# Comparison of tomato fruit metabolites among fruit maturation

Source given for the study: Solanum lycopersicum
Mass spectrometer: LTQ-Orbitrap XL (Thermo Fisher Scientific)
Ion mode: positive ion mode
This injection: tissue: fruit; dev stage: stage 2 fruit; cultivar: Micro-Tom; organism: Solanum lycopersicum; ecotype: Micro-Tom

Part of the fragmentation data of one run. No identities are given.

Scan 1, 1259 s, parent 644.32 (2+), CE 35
294.65 18
324.68 6
436.46 4
455.86 5
456.47 18
457.59 4
554.24 6
592.07 12
593.15 6
635.33 4
651.99 3
653.17 5
814.08 100
815.11 95

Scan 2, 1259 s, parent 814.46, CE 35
574.25 1
575.14 3
593.22 1
634.16 2
635.03 6
653.09 3
754.26 10
755.16 100
756.16 13

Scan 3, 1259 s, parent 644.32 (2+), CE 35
294.75 10
324.84 2
455.81 4
456.52 13
486.43 3
487.77 2
553.83 4
592.07 10
634.33 2
644.05 2
652.02 2
754.19 2
814.05 100
815.21 22

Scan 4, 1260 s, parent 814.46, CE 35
574.02 3
592.20 2
633.99 7
652.08 4
754.18 100
755.15 16
814.13 15

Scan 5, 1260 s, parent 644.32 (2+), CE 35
294.63 15
295.61 4
324.59 6
455.77 4
456.51 18
457.52 5
473.34 4
554.25 8
592.05 10
593.11 7
652.16 3
653.12 4
814.07 100
815.10 92

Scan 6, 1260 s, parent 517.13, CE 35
336.80 2
498.78 100

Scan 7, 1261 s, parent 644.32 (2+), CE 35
294.74 13
324.75 3
455.72 4
456.59 11
553.07 2
553.80 4
568.78 2
592.07 8
618.41 2
634.08 2
634.96 2
652.15 4
814.11 100
815.14 19

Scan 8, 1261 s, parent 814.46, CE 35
574.06 4
592.20 2
634.01 7
635.08 1
652.08 4
754.13 100
755.21 18
814.07 16

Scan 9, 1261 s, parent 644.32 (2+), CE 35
294.66 17
324.71 6
455.53 4
456.51 19
457.58 4
553.69 8
554.34 4
592.10 10
593.07 6
634.98 3
652.06 3
754.32 3
814.07 91
815.13 100

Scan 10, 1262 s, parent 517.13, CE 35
336.81 2
498.76 100

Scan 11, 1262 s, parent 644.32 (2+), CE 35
294.68 12
324.63 5
455.73 4
456.50 17
472.89 3
553.81 5
569.15 2
592.09 14
593.06 2
634.85 5
644.02 9
652.24 2
814.12 100
815.18 35

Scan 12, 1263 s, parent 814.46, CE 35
574.06 4
592.13 2
634.04 8
652.14 4
754.16 100
755.11 17
814.07 16

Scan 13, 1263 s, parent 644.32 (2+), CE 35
294.73 16
324.64 6
436.66 4
456.37 19
457.60 7
553.89 4
554.58 3
592.08 13
593.20 7
604.36 6
644.04 6
814.05 93
815.12 100
1270.24 3

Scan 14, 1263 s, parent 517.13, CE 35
336.85 2
498.82 100

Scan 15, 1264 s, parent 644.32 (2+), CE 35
294.80 10
324.70 6
456.33 20
457.38 3
553.35 4
554.44 3
592.17 9
593.04 5
626.18 4
634.77 3
644.05 4
652.18 3
814.13 100
815.20 50

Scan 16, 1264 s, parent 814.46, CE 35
574.11 4
592.12 2
634.05 8
635.02 1
652.07 4
754.10 100
755.18 18
814.08 16

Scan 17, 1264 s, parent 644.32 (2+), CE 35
294.63 16
324.56 6
436.60 18
456.50 25
457.54 5
488.24 5
553.86 7
592.22 12
593.01 13
643.98 9
652.72 7
814.27 59
815.12 100
1270.29 6

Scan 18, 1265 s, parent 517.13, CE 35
336.90 1
498.79 100

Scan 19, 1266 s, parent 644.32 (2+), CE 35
294.15 3
294.82 14
324.61 6
456.45 20
457.60 3
487.97 3
554.00 6
592.12 12
593.27 7
635.25 3
644.00 7
652.23 3
814.10 100
815.11 56

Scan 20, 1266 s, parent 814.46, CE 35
574.14 4
592.12 2
634.01 7
652.13 4
754.13 100
755.23 14
814.07 14

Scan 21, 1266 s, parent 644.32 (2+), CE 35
294.65 16
324.57 6
436.63 3
456.32 23
457.51 4
487.94 4
553.75 5
569.17 3
592.12 10
593.07 7
634.92 3
653.15 3
814.17 60
815.06 100

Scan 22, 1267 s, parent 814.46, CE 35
575.14 3
593.20 1
634.26 2
635.09 5
653.19 3
755.11 100
756.22 7

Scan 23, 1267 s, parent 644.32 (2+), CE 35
324.57 13
436.54 35
456.47 13
554.33 21
592.37 9
603.90 20
627.01 32
628.11 9
643.93 35
651.94 9
754.41 15
814.18 86
815.01 100
1270.27 12

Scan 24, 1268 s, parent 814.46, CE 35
574.08 3
592.15 2
634.00 8
652.05 4
754.16 100
755.15 17
814.13 15

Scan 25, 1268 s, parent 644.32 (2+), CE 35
294.58 14
295.74 3
324.58 6
456.39 17
457.40 5
554.07 7
569.33 3
592.07 7
593.13 7
635.42 5
652.13 3
653.19 5
814.08 49
815.11 100

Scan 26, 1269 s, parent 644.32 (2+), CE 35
294.75 7
295.75 5
456.17 13
487.54 4
568.54 4
592.21 17
593.05 10
626.25 7
635.39 16
643.96 42
653.09 10
755.11 12
814.05 42
815.09 100

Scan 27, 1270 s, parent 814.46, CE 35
574.09 4
592.16 2
634.00 8
652.10 4
754.14 100
755.14 16
814.11 16

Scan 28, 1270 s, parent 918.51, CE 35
396.11 2
414.04 2
415.04 5
432.05 7
433.19 8
594.17 1
595.19 4
596.20 1
756.05 2
757.08 3
883.25 5
884.26 6
901.24 100
902.29 67

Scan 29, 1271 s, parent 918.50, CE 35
414.07 5
415.14 4
432.06 7
433.05 9
434.05 2
559.17 1
594.29 2
595.16 5
757.11 4
758.27 2
883.15 7
884.24 7
901.18 100
902.21 79

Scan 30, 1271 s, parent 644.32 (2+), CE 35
282.87 6
294.48 16
302.66 7
457.03 13
481.85 7
508.80 7
593.23 9
598.40 10
626.73 10
644.20 61
651.23 6
652.14 7
814.07 100
815.11 90

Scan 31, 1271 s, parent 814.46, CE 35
574.04 3
592.13 2
633.97 8
652.14 4
754.17 100
755.13 15
814.13 16

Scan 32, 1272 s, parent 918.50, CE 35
414.09 1
432.04 2
433.21 1
594.15 1
882.16 1
883.25 2
900.22 12
901.23 14
918.28 100

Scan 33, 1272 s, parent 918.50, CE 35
414.07 3
415.09 3
432.12 6
433.11 9
558.70 2
594.02 2
595.09 3
596.23 2
757.20 4
758.28 3
883.26 7
884.26 7
901.22 100
902.24 71

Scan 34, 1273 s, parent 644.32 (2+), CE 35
294.20 9
294.93 12
295.84 8
324.57 7
456.42 15
553.68 10
586.44 10
592.10 17
593.13 10
626.15 8
626.83 7
644.10 73
814.12 100
815.19 94

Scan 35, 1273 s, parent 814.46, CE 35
574.16 4
592.15 2
634.04 7
652.12 4
754.13 100
755.15 15
814.17 14

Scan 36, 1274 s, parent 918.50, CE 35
414.04 3
415.10 3
432.11 7
433.05 8
434.05 1
577.34 1
594.20 3
595.18 5
756.61 2
757.40 3
883.27 8
884.36 7
901.17 100
902.26 72

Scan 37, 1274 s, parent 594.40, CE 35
576.18 11
577.24 4
594.14 100

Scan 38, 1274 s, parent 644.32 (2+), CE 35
294.60 14
455.88 9
456.51 18
482.94 6
487.73 5
553.72 7
592.27 6
593.15 8
627.03 6
634.14 6
635.56 6
639.81 6
814.07 61
815.11 100

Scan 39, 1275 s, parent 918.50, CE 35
414.06 1
432.04 2
433.06 1
594.15 1
882.19 1
883.31 1
900.39 14
901.25 13
918.27 100

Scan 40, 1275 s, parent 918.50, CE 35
414.10 3
415.16 4
432.04 9
433.14 10
434.28 2
559.05 2
594.22 1
595.14 5
596.09 2
757.28 5
883.40 6
884.42 6
901.18 100
902.26 74

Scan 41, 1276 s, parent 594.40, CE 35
576.13 9
577.15 4
594.11 100

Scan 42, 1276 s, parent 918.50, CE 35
414.05 2
415.05 4
416.07 2
432.04 5
433.20 7
434.10 5
595.11 3
596.20 2
758.25 3
884.22 7
885.25 6
901.69 12
902.32 100
903.28 64

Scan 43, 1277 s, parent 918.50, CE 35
414.06 1
415.08 1
432.09 2
594.23 1
882.20 1
883.39 1
900.19 11
901.22 15
918.26 100

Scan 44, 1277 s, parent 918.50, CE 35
414.05 4
415.14 3
416.18 2
432.05 6
433.10 10
577.11 2
593.97 1
595.10 6
757.16 2
757.97 1
883.24 8
884.30 6
901.22 100
902.26 60

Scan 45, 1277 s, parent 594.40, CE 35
576.19 7
577.15 4
594.14 100

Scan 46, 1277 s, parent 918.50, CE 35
414.12 2
416.08 2
432.05 8
433.07 5
434.11 5
594.06 2
595.14 2
596.22 6
758.08 4
884.18 6
885.22 5
900.59 3
902.27 100
903.36 55

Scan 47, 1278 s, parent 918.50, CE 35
414.08 1
432.03 2
594.09 1
882.25 1
883.29 2
900.26 12
901.23 14
918.25 100

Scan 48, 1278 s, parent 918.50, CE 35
414.09 4
415.12 4
431.97 9
433.08 12
434.02 1
577.96 1
594.18 3
595.05 5
757.09 3
758.19 2
883.24 7
884.28 8
901.21 100
902.26 69

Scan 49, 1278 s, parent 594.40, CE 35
576.13 6
577.19 3
594.10 100

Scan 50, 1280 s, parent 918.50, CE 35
414.12 3
415.21 4
432.04 8
433.13 9
594.01 2
595.21 4
756.39 2
757.25 5
758.20 2
883.17 7
884.28 8
900.58 4
901.24 100
902.25 80

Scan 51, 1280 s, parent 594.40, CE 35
576.18 6
577.16 3
594.09 100

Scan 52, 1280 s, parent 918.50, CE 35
414.00 4
415.01 3
416.19 2
432.20 5
433.06 7
434.13 5
578.12 1
596.04 4
740.18 3
757.85 1
884.22 8
885.29 5
902.20 100
903.30 62

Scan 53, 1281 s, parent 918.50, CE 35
414.05 1
432.02 2
433.05 1
594.06 1
882.20 1
883.34 1
900.23 11
901.20 15
918.23 100

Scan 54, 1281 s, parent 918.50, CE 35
414.02 3
415.05 5
432.08 7
433.11 7
558.80 2
594.16 1
595.20 4
757.24 2
883.12 5
884.31 7
901.32 100
902.28 62

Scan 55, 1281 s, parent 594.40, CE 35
576.14 4
577.14 3
594.09 100

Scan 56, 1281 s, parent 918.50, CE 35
414.02 3
415.14 3
432.13 6
433.12 5
434.18 5
594.21 2
595.20 2
596.13 4
884.15 7
885.34 7
900.10 2
901.34 5
902.27 100
903.28 68

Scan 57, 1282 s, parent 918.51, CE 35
414.11 3
415.16 4
432.06 5
433.18 9
559.08 1
595.24 3
596.29 1
738.96 1
757.12 3
758.18 2
883.30 8
884.34 7
901.26 100
902.31 68

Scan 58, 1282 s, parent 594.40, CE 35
576.13 3
577.22 3
594.21 100

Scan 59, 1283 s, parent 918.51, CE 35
414.10 2
415.16 3
416.03 2
431.99 5
433.08 6
434.18 5
595.13 1
596.26 2
758.18 2
883.63 2
884.33 6
885.22 4
902.25 100
903.28 49

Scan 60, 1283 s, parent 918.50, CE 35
414.09 1
432.04 2
594.17 1
882.17 1
883.29 2
900.27 11
901.25 13
918.24 100

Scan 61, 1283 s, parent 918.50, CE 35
414.08 3
415.21 4
432.01 7
433.08 10
577.16 2
594.41 2
595.14 3
757.16 2
758.12 1
883.26 8
884.22 5
900.59 7
901.22 100
902.28 80

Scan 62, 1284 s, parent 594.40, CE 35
576.12 2
577.11 2
594.13 100

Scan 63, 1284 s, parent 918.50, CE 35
414.12 2
415.05 3
416.05 3
432.07 8
433.10 7
434.04 4
595.34 3
596.19 3
758.35 2
884.20 7
885.36 6
900.43 2
902.22 100
903.21 51

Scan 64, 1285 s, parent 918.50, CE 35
414.09 4
415.16 3
432.04 10
433.08 11
578.14 2
594.15 3
595.09 5
757.28 3
758.29 2
883.24 8
884.25 10
900.59 9
901.27 100
902.35 85

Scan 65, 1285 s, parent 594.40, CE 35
576.15 1
577.19 3
594.16 100

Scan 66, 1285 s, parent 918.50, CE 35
414.03 2
415.07 3
416.21 2
432.19 8
433.12 8
434.21 9
596.11 3
757.86 2
758.50 2
884.23 9
885.22 4
901.63 12
902.27 100
903.29 63

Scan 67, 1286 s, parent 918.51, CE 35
414.11 4
415.09 4
431.97 7
433.07 9
434.08 2
510.88 2
577.06 2
594.23 3
595.18 5
757.20 2
883.27 6
884.18 5
901.21 100
902.27 75

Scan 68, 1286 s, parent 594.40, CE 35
576.03 1
577.17 2
594.17 100

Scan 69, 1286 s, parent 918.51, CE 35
414.10 2
415.13 4
431.98 4
433.04 6
434.14 6
595.17 3
596.13 2
758.13 3
883.67 3
884.30 7
885.30 6
900.55 2
902.23 100
903.30 59

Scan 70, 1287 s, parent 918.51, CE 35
414.09 1
432.03 2
594.08 1
882.15 1
883.30 2
900.26 13
901.25 14
918.28 100

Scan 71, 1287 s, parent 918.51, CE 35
414.10 4
415.17 4
416.26 2
432.03 9
433.10 8
576.33 2
594.22 3
595.17 4
756.23 1
757.18 3
883.22 7
884.30 7
901.28 100
902.30 75

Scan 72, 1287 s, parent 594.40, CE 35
576.16 1
577.24 2
594.13 100

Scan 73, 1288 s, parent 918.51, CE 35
414.17 2
415.09 3
416.17 3
432.02 4
433.13 7
434.15 5
595.39 3
596.19 3
758.22 2
884.20 5
885.27 5
900.12 1
902.25 100
903.28 58

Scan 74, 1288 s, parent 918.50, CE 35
414.13 2
415.15 4
432.07 8
433.06 10
434.08 2
559.10 1
576.59 2
594.22 2
595.19 4
757.30 2
883.19 9
884.26 6
901.23 100
902.27 64

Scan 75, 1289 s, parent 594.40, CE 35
576.15 1
577.24 3
594.14 100

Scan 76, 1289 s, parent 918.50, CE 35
414.01 1
415.10 3
416.19 2
432.08 6
433.18 6
434.18 5
576.98 2
595.06 2
596.16 3
758.18 2
884.19 6
885.34 5
902.27 100
903.36 50

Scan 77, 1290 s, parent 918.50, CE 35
414.11 2
415.11 5
432.07 6
433.11 14
434.21 1
577.28 2
594.19 2
595.24 2
757.27 3
758.26 2
883.30 8
884.34 9
901.22 100
902.27 71

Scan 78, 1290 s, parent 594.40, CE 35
576.10 1
577.17 3
594.15 100

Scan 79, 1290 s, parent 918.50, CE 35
413.99 2
415.17 4
416.08 2
432.10 6
433.09 6
434.15 3
595.07 2
596.20 4
758.19 4
884.17 8
885.26 5
901.06 2
902.29 100
903.23 58

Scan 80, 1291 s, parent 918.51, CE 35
414.05 3
415.13 5
416.06 1
432.05 11
433.11 9
559.08 2
577.35 3
594.10 1
595.19 5
757.26 2
883.12 7
884.20 8
901.24 100
902.32 75

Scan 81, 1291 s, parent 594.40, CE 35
576.33 1
577.28 2
594.11 100

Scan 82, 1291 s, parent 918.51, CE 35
414.07 2
415.17 3
416.17 3
432.06 7
433.10 7
433.94 4
595.32 3
596.23 2
758.16 3
884.29 9
885.23 7
901.65 11
902.30 100
903.24 63

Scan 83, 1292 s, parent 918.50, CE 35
414.06 4
415.10 4
432.19 10
433.21 10
434.14 1
559.22 1
577.10 1
594.04 2
595.09 4
757.17 3
883.18 7
884.22 10
901.21 100
902.27 73

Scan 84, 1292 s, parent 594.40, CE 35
576.10 1
577.14 2
594.14 100

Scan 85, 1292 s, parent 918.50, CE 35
414.20 2
415.18 3
416.08 3
432.16 5
433.11 7
434.20 5
595.11 2
596.28 4
758.14 3
884.21 7
885.40 3
900.16 2
902.21 100
903.33 58

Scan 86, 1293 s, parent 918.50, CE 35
414.04 3
415.12 5
432.06 6
433.06 9
434.15 1
595.21 4
596.12 2
757.25 4
758.21 2
883.29 8
884.35 7
901.24 100
902.28 63
918.56 76

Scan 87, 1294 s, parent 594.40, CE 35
576.16 1
577.19 3
594.19 100

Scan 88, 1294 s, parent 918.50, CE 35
414.14 2
415.09 3
416.16 2
432.09 6
433.09 5
434.24 7
595.18 1
596.20 3
757.39 2
758.25 2
884.22 8
885.35 6
902.22 100
903.29 60

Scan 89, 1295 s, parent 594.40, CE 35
576.12 1
577.22 2
594.15 100

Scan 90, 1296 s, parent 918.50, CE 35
414.28 5
415.12 3
432.08 6
433.10 8
434.14 2
594.30 3
595.16 4
596.11 2
757.28 3
758.31 1
883.22 6
884.31 7
901.20 100
902.30 79

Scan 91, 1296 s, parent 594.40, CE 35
576.05 1
577.25 2
594.15 100
